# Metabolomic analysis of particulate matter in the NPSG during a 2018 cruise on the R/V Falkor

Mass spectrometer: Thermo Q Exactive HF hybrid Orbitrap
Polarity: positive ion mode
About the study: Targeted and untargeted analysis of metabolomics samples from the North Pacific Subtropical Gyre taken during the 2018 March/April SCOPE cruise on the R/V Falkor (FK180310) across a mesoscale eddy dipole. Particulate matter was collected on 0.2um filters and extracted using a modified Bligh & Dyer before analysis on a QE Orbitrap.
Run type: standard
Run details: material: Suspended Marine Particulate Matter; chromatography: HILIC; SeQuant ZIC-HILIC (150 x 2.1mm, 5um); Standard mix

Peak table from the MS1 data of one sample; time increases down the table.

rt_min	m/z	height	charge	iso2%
14.09	147.117	3.3e4	-	-
14.11	249.185	3.3e4	-	-
14.11	96.089	2.8e4	-	-
14.12	142.123	3.9e4	-	-
14.14	224.979	5.4e4	-	-
14.14	320.170	3.3e4	-	-
14.14	231.123	3.0e4	-	-
14.15	307.083	7.0e4	-	-
14.15	128.082	3.2e4	-	-
14.15	99.092	3.2e4	-	-
14.15	454.961	3.0e4	-	-
14.17	112.084	3.5e4	-	-
14.17	179.143	3.2e4	-	-
14.17	183.032	3.1e4	-	-
14.17	126.091	3.0e4	-	-
14.17	149.082	3.0e4	-	-
14.19	98.978	4.4e4	-	-
14.19	273.133	3.4e4	-	-
14.19	202.108	2.7e4	-	-
14.20	614.162	4.3e4	-	-
14.20	128.107	3.8e4	-	-
14.20	294.191	3.8e4	-	-
14.20	350.181	3.4e4	-	-
14.20	253.180	2.8e4	-	-
14.20	243.016	2.8e4	-	-
14.22	332.207	3.7e4	-	-
14.22	90.056	3.6e4	-	-
14.22	245.139	3.2e4	-	-
14.23	100.040	3.6e4	-	-
14.23	299.149	3.6e4	-	-
14.23	108.081	3.2e4	-	-
14.25	187.144	3.6e4	-	-
14.25	151.097	2.9e4	-	-
14.26	269.175	3.8e4	-	-
14.26	120.973	3.6e4	-	-
14.29	123.112	4.0e4	-	-
14.31	137.984	3.2e4	-	-
14.32	165.128	3.8e4	-	-
14.32	244.191	3.4e4	-	-
14.34	95.050	8.9e4	-	-
